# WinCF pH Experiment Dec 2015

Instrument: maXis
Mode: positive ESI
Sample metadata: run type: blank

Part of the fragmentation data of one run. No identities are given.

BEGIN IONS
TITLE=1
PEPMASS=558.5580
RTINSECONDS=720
149.0798 9
158.9616 8
167.0779 10
167.1011 8
189.1267 8
226.9543 11
258.2754 8
264.2648 7
277.0746 7
286.3063 11
287.3096 8
302.2095 8
333.2737 8
363.2383 8
385.3815 7
517.5170 15
543.5372 7
558.5556 100
END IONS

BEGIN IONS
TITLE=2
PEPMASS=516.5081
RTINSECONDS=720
95.0884 11
124.1227 12
143.1045 18
149.1235 12
164.0749 14
164.1157 14
183.2058 12
243.1401 13
247.1334 12
253.1321 11
269.1181 12
286.3097 17
338.3701 11
461.4551 13
495.5687 12
513.5767 37
514.4064 12
514.5334 100
END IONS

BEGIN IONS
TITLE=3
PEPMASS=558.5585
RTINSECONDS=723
111.1150 7
136.1151 6
151.0989 7
158.9643 6
167.1090 7
227.2529 5
231.0989 7
329.1678 7
332.6901 6
343.1890 7
467.5439 6
513.3637 6
516.5059 10
543.5055 6
555.4627 7
556.5466 6
556.5856 10
558.5577 100
END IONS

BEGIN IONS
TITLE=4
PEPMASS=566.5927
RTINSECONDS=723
114.1316 10
226.2441 12
240.2642 14
241.2804 11
254.2753 12
268.2996 15
282.3144 100
283.3196 27
284.2900 12
286.3073 14
304.2628 11
510.5641 23
511.5646 18
520.5823 95
521.5837 60
522.5930 11
548.5803 29
564.6012 13
END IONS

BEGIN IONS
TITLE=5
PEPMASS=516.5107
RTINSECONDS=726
165.0467 11
166.1005 11
177.0062 11
177.1622 12
183.0984 12
195.1670 13
271.0950 13
273.1774 12
284.3149 11
319.3097 12
330.3119 11
369.2189 13
445.2029 11
471.3764 14
486.4246 14
513.5727 36
514.5346 100
516.5161 27
END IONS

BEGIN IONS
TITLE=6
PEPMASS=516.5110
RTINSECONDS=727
124.0364 12
164.0063 12
192.1791 10
197.0767 10
217.0753 14
251.1215 9
258.2755 10
268.2939 9
283.3206 11
284.3263 12
294.3203 11
337.1647 13
379.2055 11
425.3296 11
500.4578 11
513.5665 18
514.5312 100
516.5103 48
END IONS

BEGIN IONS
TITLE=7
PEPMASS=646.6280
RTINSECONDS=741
112.0915 16
124.0830 33
152.0755 14
154.0948 14
166.1006 13
179.1870 17
206.1426 18
223.1421 15
252.2669 43
264.1941 14
264.2680 100
279.1902 17
282.2763 34
285.3052 15
524.5817 13
614.6298 14
643.5501 17
646.6277 56
END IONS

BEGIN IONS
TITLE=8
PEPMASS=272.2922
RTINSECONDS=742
107.0582 12
107.0747 14
124.0852 15
145.1044 12
148.0865 20
149.0680 11
149.1067 20
150.0670 11
150.1060 12
158.9668 13
159.0922 14
169.0858 12
186.0992 14
190.1234 12
199.0043 11
214.0983 33
230.1380 100
237.1304 11
END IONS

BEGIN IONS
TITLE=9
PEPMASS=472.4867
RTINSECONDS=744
123.0776 14
125.0615 17
147.1108 12
157.1001 11
163.0785 13
184.9971 16
188.1223 12
210.0425 11
240.2354 19
253.0787 11
287.3134 10
303.1195 15
335.1967 15
367.0565 12
387.1168 10
430.2928 13
470.8510 11
472.4854 100
END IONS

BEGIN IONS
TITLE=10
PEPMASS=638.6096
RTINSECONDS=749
114.0935 12
167.0989 11
205.0824 13
244.2735 11
247.2434 10
248.2447 11
250.2548 13
252.2631 16
264.2672 100
265.2679 15
282.2744 41
287.3103 11
340.3619 12
341.1522 11
510.5591 20
522.5671 17
523.5678 16
622.7298 13
END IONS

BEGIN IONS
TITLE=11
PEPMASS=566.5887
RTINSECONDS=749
240.2654 9
254.2858 18
256.2895 10
268.2967 23
282.3146 100
283.3175 34
284.2993 18
510.5573 9
511.5574 11
520.5813 77
521.5850 39
522.5924 14
548.5734 20
549.5349 9
549.5827 10
564.4150 9
564.5214 15
564.6543 12
END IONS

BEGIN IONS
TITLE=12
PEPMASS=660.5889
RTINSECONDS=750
109.0752 16
121.0615 14
124.0882 18
124.1097 13
126.0818 13
251.8817 17
259.0817 15
264.2720 55
267.0714 14
278.2846 16
282.9398 15
482.5354 13
522.5949 24
538.6138 16
591.3466 14
640.6210 13
658.5739 16
660.5900 100
END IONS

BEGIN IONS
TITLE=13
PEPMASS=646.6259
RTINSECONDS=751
124.0867 7
125.0925 8
127.1530 7
148.1154 7
236.2372 7
251.0459 7
252.2687 12
264.2663 100
265.2609 7
282.2769 23
284.2971 11
291.0927 7
292.3013 7
459.2417 7
464.4923 7
522.5953 10
630.6202 9
646.6239 38
END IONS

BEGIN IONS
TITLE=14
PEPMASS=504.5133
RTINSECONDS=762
112.1231 9
134.0750 12
151.0355 8
165.0519 11
171.1368 8
173.0797 8
191.1336 8
242.0105 9
250.1525 8
256.2671 10
285.1509 9
335.2078 8
351.2868 8
492.5517 11
501.5976 10
502.3013 9
502.4101 8
504.5119 100
END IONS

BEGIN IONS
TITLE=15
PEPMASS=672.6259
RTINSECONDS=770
99.0801 11
153.1170 13
165.0956 10
177.1310 12
209.1048 14
264.2681 15
264.8898 14
266.2764 14
329.3272 14
351.2688 12
369.3536 10
369.3842 10
377.3006 10
416.2739 12
429.4571 11
579.6251 10
604.5645 11
672.6310 100
END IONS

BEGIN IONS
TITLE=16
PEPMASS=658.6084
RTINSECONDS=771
131.0860 11
184.0739 12
214.1191 11
216.9159 12
270.3173 10
295.2735 10
299.3078 11
341.0497 11
347.3453 10
351.1570 10
393.1960 13
457.2175 11
494.5488 11
522.5605 10
585.5990 11
655.7148 11
656.6108 27
658.6121 100
END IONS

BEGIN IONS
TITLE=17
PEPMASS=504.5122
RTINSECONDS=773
113.0596 4
123.1195 6
124.0862 10
159.1098 5
191.1830 7
209.0871 5
216.9174 7
275.2449 6
303.1161 5
351.1749 5
385.2650 5
433.3043 5
461.2722 5
462.4642 5
501.3720 5
501.5196 9
502.5194 7
504.5131 100
END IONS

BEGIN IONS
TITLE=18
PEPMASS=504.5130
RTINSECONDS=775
98.1010 7
123.1193 9
132.9883 8
138.0561 9
148.0331 7
149.1284 8
240.2691 8
241.0431 7
298.3138 8
319.3060 7
369.3869 7
457.3309 7
490.2287 10
497.1235 9
501.5266 16
501.7082 8
502.5261 10
504.5121 100
END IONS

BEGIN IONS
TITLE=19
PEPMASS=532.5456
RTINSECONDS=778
125.0683 14
135.0783 8
137.1284 8
152.0854 8
179.1206 8
233.1071 8
253.1011 9
256.2768 10
268.3009 22
271.3181 8
286.3037 8
291.9554 9
340.2899 8
488.3696 8
529.5109 8
530.3551 12
530.5369 22
532.5444 100
END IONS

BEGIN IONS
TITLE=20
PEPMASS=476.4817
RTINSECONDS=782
120.0205 11
130.1590 14
172.1162 11
206.0517 11
240.9759 13
243.1285 12
244.2115 12
265.2846 15
280.2680 11
289.2175 11
294.2802 12
367.1943 13
367.6935 14
431.3376 11
434.3733 12
473.4499 15
474.4603 12
476.4834 100
END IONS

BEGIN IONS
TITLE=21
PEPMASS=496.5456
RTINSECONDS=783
240.2663 4
244.2638 4
254.2824 10
258.2791 6
268.3004 9
272.2877 4
273.2998 3
282.3157 10
283.3213 3
303.1203 2
371.2627 3
451.3367 2
478.5355 7
479.5373 5
493.5062 2
494.5636 22
494.6860 3
496.5478 100
END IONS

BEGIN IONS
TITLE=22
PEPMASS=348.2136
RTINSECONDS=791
97.0663 5
111.0941 6
139.1211 5
145.0614 5
148.0857 34
149.0846 5
165.1125 8
191.0881 6
206.1373 8
207.1236 5
215.1527 5
230.1385 100
231.1248 6
231.1340 8
231.1447 10
248.1499 11
281.1436 6
290.0494 6
END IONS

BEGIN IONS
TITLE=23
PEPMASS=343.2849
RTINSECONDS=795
95.0866 21
97.0662 12
125.0007 13
137.0932 10
138.1052 11
177.1543 11
184.0717 44
205.0621 10
212.1132 10
224.8586 11
240.2306 100
241.2309 22
264.2688 31
265.2653 17
279.2432 11
285.1036 10
325.1727 12
341.2615 11
END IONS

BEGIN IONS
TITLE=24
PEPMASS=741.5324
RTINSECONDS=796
146.9813 6
162.9548 9
164.0047 11
184.0723 100
185.0775 5
204.0925 4
249.0749 5
542.4925 5
558.4639 6
573.4848 5
601.5184 20
602.5178 6
602.5693 7
603.5313 15
604.5362 9
682.4573 11
725.5497 8
741.5268 10
END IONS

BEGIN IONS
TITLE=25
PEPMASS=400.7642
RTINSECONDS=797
184.0714 100
185.0509 6
185.0732 14
208.0344 5
222.0562 6
252.1147 5
253.0720 6
256.9895 7
264.2674 18
265.2706 10
274.0914 6
287.1479 6
293.1486 23
294.1505 8
295.1584 6
300.1624 7
370.2500 10
392.2664 7
END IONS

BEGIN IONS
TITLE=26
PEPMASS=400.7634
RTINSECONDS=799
135.1206 9
163.0180 9
184.0720 100
224.0622 10
237.9958 9
238.0963 10
256.0018 20
264.2687 17
293.1515 18
295.1445 10
319.1940 16
321.2100 9
331.2037 18
337.2044 15
339.2188 28
370.2483 15
370.7395 18
388.7575 13
END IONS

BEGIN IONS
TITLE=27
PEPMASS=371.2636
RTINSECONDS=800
124.0888 43
149.1331 19
162.9442 59
180.9615 26
198.9702 28
214.2521 18
239.1362 18
240.0320 18
248.1465 28
253.1382 22
258.0389 29
264.2652 44
268.2594 100
288.9156 18
362.2590 89
362.4201 17
362.7563 43
371.2664 33
END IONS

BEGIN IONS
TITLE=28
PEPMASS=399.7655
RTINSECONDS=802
163.0161 18
184.0724 100
237.9897 22
256.0010 83
256.1280 22
258.0007 20
264.2686 60
265.2724 19
319.1932 26
321.2095 36
331.2130 25
337.2030 40
339.2183 36
370.2429 33
370.7393 28
371.2625 33
379.2440 32
388.2559 25
END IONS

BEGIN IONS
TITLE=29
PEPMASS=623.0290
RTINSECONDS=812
242.9416 39
304.0159 47
313.2073 41
329.9538 34
396.2433 35
424.3046 34
435.1798 41
475.5765 35
478.0421 35
497.7657 42
515.8452 47
521.0098 36
540.0137 34
541.0161 66
545.2390 37
558.0084 39
621.2303 49
623.0271 100
END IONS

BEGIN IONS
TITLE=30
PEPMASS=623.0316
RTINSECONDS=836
185.8657 20
216.0980 28
296.9657 27
325.2763 24
359.2407 26
360.8023 30
393.9951 30
402.1098 22
425.1038 21
450.0434 32
461.8565 25
493.9900 21
508.1268 22
520.0213 21
540.0056 37
557.9980 27
593.0430 25
623.0298 100
END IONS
